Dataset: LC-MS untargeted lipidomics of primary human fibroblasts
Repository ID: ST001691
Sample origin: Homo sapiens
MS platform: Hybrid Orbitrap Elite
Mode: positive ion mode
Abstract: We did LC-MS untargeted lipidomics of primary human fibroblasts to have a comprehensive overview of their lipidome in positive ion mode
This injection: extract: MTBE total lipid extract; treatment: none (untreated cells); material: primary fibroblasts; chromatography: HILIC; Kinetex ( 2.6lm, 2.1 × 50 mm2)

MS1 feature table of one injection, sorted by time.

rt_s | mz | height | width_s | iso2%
447 | 297.114 | 6.1e3 | 13 | -
447 | 566.570 | 4.8e3 | 6 | -
447 | 280.264 | 4.3e3 | 5 | -
447 | 834.237 | 4.0e3 | 7 | -
448 | 206.243 | 1.1e4 | 10 | -
448 | 686.200 | 6.5e3 | 10 | -
448 | 408.368 | 6.2e3 | 7 | -
448 | 399.322 | 5.6e3 | 12 | -
448 | 302.233 | 5.2e3 | 9 | -
448 | 357.264 | 4.9e3 | 10 | -
448 | 443.356 | 4.6e3 | 14 | -
448 | 344.228 | 4.4e3 | 11 | -
448 | 393.291 | 4.1e3 | 7 | -
449 | 289.274 | 8.9e3 | 12 | -
449 | 544.384 | 7.6e3 | 16 | -
449 | 443.348 | 6.5e3 | 19 | -
449 | 262.144 | 6.2e3 | 8 | -
449 | 363.253 | 5.3e3 | 5 | -
449 | 377.232 | 3.7e3 | 5 | -
450 | 471.387 | 6.2e3 | 7 | -
450 | 314.269 | 6.1e3 | 7 | -
450 | 457.327 | 4.3e3 | 16 | -
450 | 582.593 | 3.6e3 | 11 | -
451 | 215.126 | 5.1e3 | 35 | -
451 | 502.337 | 4.9e3 | 12 | -
451 | 613.551 | 4.9e3 | 16 | -
451 | 511.374 | 4.7e3 | 12 | -
451 | 385.295 | 4.6e3 | 16 | -
451 | 387.330 | 4.2e3 | 9 | -
451 | 570.457 | 8.4e3 | 13 | -
451 | 387.058 | 7.3e3 | 10 | -
451 | 452.395 | 6.5e3 | 12 | -
451 | 235.154 | 6.5e3 | 8 | -
451 | 341.159 | 5.0e3 | 9 | -
452 | 498.415 | 7.0e3 | 23 | -
452 | 248.238 | 5.5e3 | 35 | -
452 | 385.306 | 5.4e3 | 16 | -
452 | 363.172 | 4.9e3 | 5 | -
452 | 389.269 | 4.9e3 | 12 | -
452 | 270.279 | 4.4e3 | 8 | -
452 | 474.342 | 3.5e3 | 6 | -
453 | 277.144 | 6.4e3 | 52 | -
453 | 369.125 | 5.9e3 | 22 | -
453 | 371.290 | 5.5e3 | 19 | -
453 | 360.238 | 5.3e3 | 10 | -
453 | 319.267 | 5.2e3 | 10 | -
454 | 242.072 | 8.2e3 | 10 | -
454 | 354.285 | 7.5e3 | 7 | -
454 | 530.368 | 7.2e3 | 18 | -
454 | 907.259 | 6.4e3 | 20 | -
454 | 291.253 | 6.1e3 | 13 | -
454 | 284.101 | 6.0e3 | 7 | -
454 | 427.317 | 5.4e3 | 12 | -
454 | 332.280 | 5.4e3 | 12 | -
454 | 233.071 | 5.2e3 | 17 | -
454 | 224.186 | 4.4e3 | 16 | -
454 | 442.400 | 4.0e3 | 6 | -
454 | 329.232 | 3.9e3 | 7 | -
454 | 533.280 | 3.6e3 | 11 | -
454 | 412.291 | 3.3e3 | 7 | -
455 | 512.415 | 1.1e4 | 4 | -
455 | 363.293 | 1.1e4 | 12 | -
455 | 389.251 | 7.9e3 | 11 | -
455 | 400.071 | 6.7e3 | 10 | -
455 | 408.332 | 6.0e3 | 8 | -
455 | 245.082 | 5.5e3 | 5 | -
455 | 665.627 | 4.9e3 | 8 | -
455 | 329.194 | 4.8e3 | 12 | -
455 | 340.212 | 4.6e3 | 9 | -
455 | 332.212 | 1.2e4 | 6 | -
455 | 261.096 | 9.3e3 | 12 | -
455 | 259.152 | 8.3e3 | 11 | -
455 | 389.194 | 5.2e3 | 6 | -
455 | 296.243 | 4.1e3 | 6 | -
455 | 289.085 | 3.8e3 | 9 | -
456 | 312.238 | 8.4e3 | 13 | -
456 | 268.212 | 6.8e3 | 11 | -
456 | 383.279 | 6.4e3 | 19 | -
456 | 300.202 | 6.3e3 | 18 | -
456 | 244.206 | 5.5e3 | 5 | -
456 | 908.257 | 5.2e3 | 18 | -
456 | 378.358 | 4.8e3 | 7 | -
456 | 407.056 | 4.8e3 | 4 | -
456 | 306.135 | 4.7e3 | 9 | -
456 | 427.305 | 4.3e3 | 12 | -
457 | 279.091 | 6.5e3 | 8 | -
457 | 484.384 | 5.5e3 | 5 | -
457 | 505.313 | 4.5e3 | 7 | -
457 | 369.264 | 4.1e3 | 6 | -
458 | 374.063 | 8.9e3 | 8 | -
458 | 357.263 | 8.0e3 | 6 | -
458 | 476.322 | 6.0e3 | 23 | -
458 | 544.421 | 5.0e3 | 7 | -
458 | 513.838 | 4.8e3 | 16 | -
458 | 276.269 | 4.5e3 | 9 | -
459 | 428.373 | 1.0e4 | 25 | -
459 | 312.133 | 7.7e3 | 21 | -
459 | 251.000 | 7.0e3 | 11 | -
459 | 372.066 | 6.3e3 | 18 | -
459 | 442.389 | 6.1e3 | 12 | -
459 | 413.290 | 4.8e3 | 26 | -
459 | 363.253 | 4.7e3 | 10 | -
460 | 497.358 | 7.5e3 | 5 | -
460 | 528.425 | 7.2e3 | 21 | -
460 | 572.415 | 7.0e3 | 19 | -
460 | 314.233 | 6.9e3 | 12 | -
460 | 600.468 | 6.7e3 | 11 | -
460 | 420.332 | 6.0e3 | 10 | -
460 | 337.212 | 5.7e3 | 4 | -
460 | 596.452 | 5.3e3 | 3 | -
460 | 337.275 | 3.2e3 | 5 | -
460 | 309.243 | 5.1e3 | 16 | -
460 | 402.094 | 5.0e3 | 12 | -
460 | 487.382 | 4.9e3 | 16 | -
461 | 582.436 | 7.9e3 | 8 | -
461 | 485.358 | 6.6e3 | 23 | -
461 | 443.356 | 6.3e3 | 21 | -
461 | 471.343 | 5.7e3 | 12 | -
461 | 400.350 | 5.4e3 | 9 | -
461 | 367.281 | 5.4e3 | 11 | -
461 | 328.285 | 5.3e3 | 12 | -
461 | 283.175 | 4.8e3 | 8 | -
461 | 472.436 | 4.1e3 | 3 | -
461 | 598.395 | 3.6e3 | 7 | -
462 | 600.410 | 6.3e3 | 23 | -
462 | 304.300 | 6.2e3 | 31 | -
462 | 363.172 | 5.5e3 | 10 | -
462 | 588.410 | 5.3e3 | 12 | -
462 | 310.231 | 5.1e3 | 12 | -
463 | 308.280 | 8.9e3 | 20 | -
463 | 396.314 | 7.6e3 | 26 | -
463 | 458.311 | 7.0e3 | 21 | -
463 | 341.159 | 5.6e3 | 16 | -
463 | 595.588 | 5.0e3 | 15 | -
463 | 512.431 | 5.0e3 | 11 | -
463 | 429.340 | 4.9e3 | 9 | -
463 | 586.394 | 4.3e3 | 12 | -
463 | 541.385 | 4.3e3 | 10 | -
463 | 462.306 | 4.1e3 | 7 | -
463 | 395.278 | 4.0e3 | 9 | -
464 | 225.196 | 6.2e3 | 21 | -
464 | 295.231 | 5.5e3 | 23 | -
464 | 384.311 | 4.9e3 | 12 | -
464 | 640.478 | 3.5e3 | 4 | -
464 | 284.171 | 3.0e3 | 5 | -
465 | 834.238 | 7.0e3 | 15 | -
465 | 400.097 | 6.9e3 | 13 | -
465 | 640.442 | 6.3e3 | 8 | -
465 | 341.269 | 5.9e3 | 6 | -
465 | 459.351 | 4.4e3 | 4 | -
465 | 371.279 | 4.3e3 | 11 | -
465 | 638.462 | 3.7e3 | 10 | -
465 | 488.358 | 7.1e3 | 27 | -
465 | 474.342 | 6.0e3 | 4 | -
465 | 513.397 | 5.4e3 | 7 | -
465 | 370.295 | 4.9e3 | 7 | -
465 | 479.392 | 4.6e3 | 13 | -
465 | 642.458 | 4.5e3 | 8 | -
465 | 684.468 | 4.2e3 | 9 | -
466 | 210.185 | 7.1e3 | 11 | -
466 | 409.248 | 6.0e3 | 11 | -
466 | 301.141 | 4.7e3 | 5 | -
467 | 344.228 | 7.8e3 | 11 | -
467 | 502.337 | 6.9e3 | 15 | -
467 | 542.441 | 5.6e3 | 13 | -
467 | 546.400 | 5.3e3 | 5 | -
467 | 385.061 | 4.8e3 | 3 | -
467 | 670.453 | 4.7e3 | 9 | -
468 | 511.374 | 4.0e3 | 11 | -
469 | 216.038 | 7.9e3 | 15 | -
469 | 452.395 | 7.0e3 | 12 | -
469 | 333.300 | 4.8e3 | 12 | -
469 | 455.348 | 9.2e3 | 3 | -
469 | 315.178 | 5.4e3 | 9 | -
469 | 488.322 | 5.2e3 | 7 | -
469 | 296.259 | 4.8e3 | 8 | -
469 | 267.195 | 3.9e3 | 10 | -
469 | 385.306 | 3.8e3 | 9 | -
470 | 792.606 | 7.7e3 | 10 | -
470 | 389.251 | 6.6e3 | 14 | -
470 | 530.405 | 5.5e3 | 13 | -
470 | 738.549 | 4.8e3 | 9 | -
470 | 270.208 | 4.7e3 | 8 | -
470 | 644.494 | 4.6e3 | 12 | -
470 | 236.165 | 3.9e3 | 10 | -
471 | 276.269 | 6.1e3 | 8 | -
471 | 612.411 | 5.7e3 | 7 | -
472 | 388.394 | 4.2e3 | 6 | -
473 | 291.253 | 6.9e3 | 12 | -
473 | 400.379 | 6.8e3 | 15 | -
473 | 498.342 | 6.8e3 | 7 | -
473 | 751.562 | 6.5e3 | 16 | -
473 | 427.316 | 4.7e3 | 9 | -
474 | 324.202 | 3.3e3 | 7 | -
475 | 364.306 | 4.0e3 | 7 | -
